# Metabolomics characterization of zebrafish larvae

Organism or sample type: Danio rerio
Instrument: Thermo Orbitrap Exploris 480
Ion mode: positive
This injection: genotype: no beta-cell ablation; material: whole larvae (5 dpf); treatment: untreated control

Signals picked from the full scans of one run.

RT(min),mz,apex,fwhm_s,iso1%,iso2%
7.59,649.023,1.4e5,3,-,-
7.59,217.118,1.4e5,9,-,-
7.59,534.173,7.5e4,4,-,-
7.59,514.326,6.5e4,3,-,-
7.61,86.060,5.6e5,3,-,-
7.61,283.045,1.8e5,4,-,-
7.61,99.055,1.7e5,4,-,-
7.61,164.008,1.3e5,5,-,-
7.61,111.079,1.0e5,2,-,-
7.61,171.088,6.7e4,3,-,-
7.61,96.067,6.5e4,7,-,-
7.63,241.155,6.5e5,5,-,-
7.63,280.092,6.3e5,3,-,-
7.63,173.128,5.5e5,4,-,-
7.63,197.129,3.7e5,5,-,-
7.63,228.143,3.6e5,4,17,-
7.63,231.170,3.0e5,3,-,-
7.63,252.144,2.8e5,5,-,-
7.63,291.130,2.7e5,4,13,-
7.63,187.108,2.0e5,6,-,-
7.63,332.145,1.8e5,3,-,-
7.63,152.071,1.6e5,4,-,-
7.63,296.066,1.5e5,3,-,-
7.63,245.092,1.1e5,3,-,-
7.63,227.139,1.1e5,6,-,-
7.63,158.118,8.6e4,4,-,-
7.63,385.220,7.8e4,3,-,-
7.63,199.001,7.5e4,13,-,-
7.64,109.081,5.7e5,4,-,-
7.64,183.122,5.6e5,3,-,-
7.64,74.060,4.3e5,8,-,-
7.64,79.043,3.9e5,3,-,-
7.64,441.111,3.4e5,3,-,-
7.64,515.213,2.8e5,3,18,-
7.64,166.115,1.8e5,3,-,-
7.64,166.102,1.6e5,2,-,-
7.64,181.106,1.5e5,3,-,-
7.64,389.180,1.3e5,3,-,-
7.64,391.182,1.2e5,4,-,-
7.64,129.066,9.4e4,4,-,-
7.64,183.128,8.8e4,4,-,-
7.64,91.058,8.0e4,3,-,-
7.64,91.070,7.4e4,3,-,-
7.65,102.055,4.6e5,7,-,-
7.65,105.068,7.4e4,5,-,-
7.66,84.044,5.3e5,2,-,-
7.66,103.087,4.3e5,3,-,-
7.66,179.093,3.5e5,3,-,-
7.66,197.103,3.5e5,4,-,-
7.66,196.119,2.7e5,3,-,-
7.66,202.108,1.4e5,8,-,-
7.66,144.138,6.9e4,14,-,-
7.70,441.176,5.0e5,3,-,-
7.70,520.158,4.5e5,3,-,-
7.70,523.998,3.8e5,12,-,-
7.70,304.162,2.4e5,5,-,-
7.70,654.073,1.9e5,6,-,-
7.70,305.135,1.6e5,4,-,-
7.70,261.102,1.5e5,9,-,-
7.70,189.123,1.4e5,6,-,-
7.70,377.167,1.3e5,5,-,-
7.70,166.101,1.2e5,3,-,-
7.70,277.097,1.2e5,9,-,-
7.70,391.182,1.0e5,3,-,-
7.70,288.095,9.1e4,5,-,-
7.70,198.124,7.8e4,8,-,-
7.70,177.087,7.6e4,8,-,-
7.71,153.084,6.5e5,6,-,-
7.71,148.074,6.0e5,6,-,-
7.71,169.058,5.0e5,5,-,-
7.71,76.076,3.6e5,4,-,-
7.71,176.128,3.1e5,6,-,-
7.71,252.144,3.0e5,9,-,-
7.71,440.120,2.8e5,4,-,-
7.71,242.115,2.6e5,4,-,-
7.71,375.224,2.2e5,5,-,-
7.71,410.221,1.9e5,6,-,-
7.71,102.091,1.8e5,5,-,-
7.71,362.133,1.5e5,4,-,-
7.71,238.045,1.4e5,4,-,-
7.71,153.090,1.4e5,6,-,-
7.71,483.992,1.4e5,8,-,-
7.71,152.081,1.4e5,8,-,-
7.71,89.055,1.4e5,5,-,-
7.71,135.060,1.2e5,6,-,-
7.71,325.092,1.2e5,7,-,-
7.71,190.119,1.2e5,14,-,-
7.71,222.029,1.1e5,7,-,-
7.71,226.050,9.4e4,5,-,-
7.71,293.146,7.8e4,4,-,-
7.71,507.133,7.5e4,5,-,-
7.71,193.155,7.1e4,3,-,-
7.72,198.052,2.1e5,5,-,-
7.72,185.071,1.8e5,8,-,-
7.72,399.129,1.7e5,4,-,-
7.72,131.047,6.9e4,5,-,-
7.73,100.063,5.5e5,4,-,-
7.73,405.209,5.1e5,5,17,-
7.73,140.082,2.9e5,5,-,-
7.73,163.098,2.0e5,3,-,-
7.73,72.068,1.8e5,4,-,-
7.73,111.079,1.4e5,4,-,-
7.73,222.077,1.0e5,4,-,-
7.73,199.144,9.6e4,6,-,-
7.73,137.082,9.1e4,6,-,-
7.73,100.039,8.4e4,6,-,-
7.73,96.068,8.3e4,5,-,-
7.73,113.071,7.5e4,10,-,-
7.73,112.087,6.7e4,6,-,-
7.74,213.124,3.7e5,6,-,-
7.74,806.570,1.8e5,15,-,-
7.74,341.128,1.3e5,8,-,-
7.74,194.118,1.2e5,20,-,-
7.74,171.113,7.4e4,6,-,-
7.75,385.129,2.0e5,7,16,-
7.75,256.150,1.9e5,5,-,-
7.75,276.155,1.5e5,6,-,-
7.75,523.022,1.3e5,14,-,-
7.75,691.069,9.8e4,7,-,-
7.75,196.073,9.3e4,6,-,-
7.75,85.040,7.7e4,6,-,-
7.75,204.098,7.3e4,5,-,-
7.75,474.206,7.0e4,5,-,-
7.75,117.066,6.5e4,8,-,-
7.77,361.183,3.9e5,5,18,-
7.77,258.145,2.3e5,5,-,-
7.77,418.230,1.6e5,5,29,-
7.77,322.188,1.2e5,5,-,-
7.78,267.070,1.8e5,8,-,-
7.78,110.057,1.6e5,6,-,-
7.78,377.203,1.4e5,5,-,-
7.78,371.113,1.1e5,4,-,-
7.78,327.112,1.1e5,5,-,-
7.78,150.076,6.8e4,6,-,-
7.79,432.122,7.0e5,4,22,-
7.79,212.043,5.6e5,13,-,-
7.79,304.150,3.8e5,21,-,-
7.79,428.037,3.7e5,12,14,-
7.79,367.066,2.7e5,18,19,35
7.79,259.085,2.0e5,8,-,-
7.79,323.075,2.0e5,11,-,-
7.79,140.002,2.0e5,82,-,-
7.79,185.114,1.5e5,7,-,-
7.79,175.090,1.5e5,91,-,-
7.79,163.071,1.1e5,6,-,-
7.79,202.065,1.1e5,6,-,-
7.79,586.320,1.1e5,4,30,-
7.79,484.976,1.0e5,13,-,-
7.79,167.090,8.3e4,3,-,-
7.79,249.060,6.6e4,5,-,-
7.80,242.135,4.9e5,6,-,-
7.80,168.077,4.9e5,8,-,-
7.80,88.039,4.3e5,6,-,-
7.80,389.214,4.1e5,3,-,-
7.80,333.177,3.2e5,5,-,-
7.80,262.051,2.8e5,13,-,-
7.80,182.081,2.5e5,20,-,-
7.80,277.109,2.2e5,6,-,-
7.80,441.155,2.1e5,5,-,-
7.80,260.102,1.8e5,6,-,-
7.80,362.156,1.7e5,13,23,-
7.80,173.092,1.4e5,12,-,-
7.80,285.176,1.4e5,8,-,-
7.80,246.206,9.8e4,20,-,-
7.80,391.194,8.1e4,6,-,-
7.80,403.230,7.6e4,10,-,-
7.82,139.068,5.3e5,7,-,-
7.82,87.055,3.4e5,8,-,-
7.82,241.132,1.0e5,6,-,-
7.82,120.102,7.4e4,15,-,-
7.83,112.051,1.1e5,17,-,-
7.83,115.087,1.1e5,19,-,-
7.83,116.034,7.6e4,6,-,-
7.83,122.081,7.5e4,16,-,-
7.84,88.076,6.1e5,11,5,-
7.84,198.087,4.6e5,17,10,-
7.84,165.051,3.6e5,81,-,-
7.84,181.028,2.8e5,50,-,-
7.84,268.104,2.2e5,23,-,-
7.84,386.113,1.9e5,6,15,-
7.84,192.123,1.9e5,18,9,-
7.84,282.156,1.8e5,5,-,-
7.84,338.145,1.4e5,7,-,-
7.84,253.130,1.3e5,15,-,-
7.84,152.057,1.3e5,23,-,-
7.84,190.082,1.2e5,4,-,-
7.84,384.129,1.1e5,8,-,-
7.84,218.125,7.0e4,5,-,-
7.84,227.114,6.5e4,6,-,-
7.86,264.119,5.2e5,4,9,-
7.86,247.094,3.8e5,15,10,-
7.86,363.188,2.2e5,4,15,-
7.86,252.109,1.6e5,18,-,-
7.86,101.017,7.0e4,15,-,-
7.89,116.071,1.7e5,15,-,-
7.90,310.176,1.5e5,9,18,-
7.90,119.081,6.6e4,12,-,-
7.92,360.150,3.7e5,5,15,-
7.92,365.106,3.1e5,5,13,-
7.92,343.124,2.6e5,5,-,-
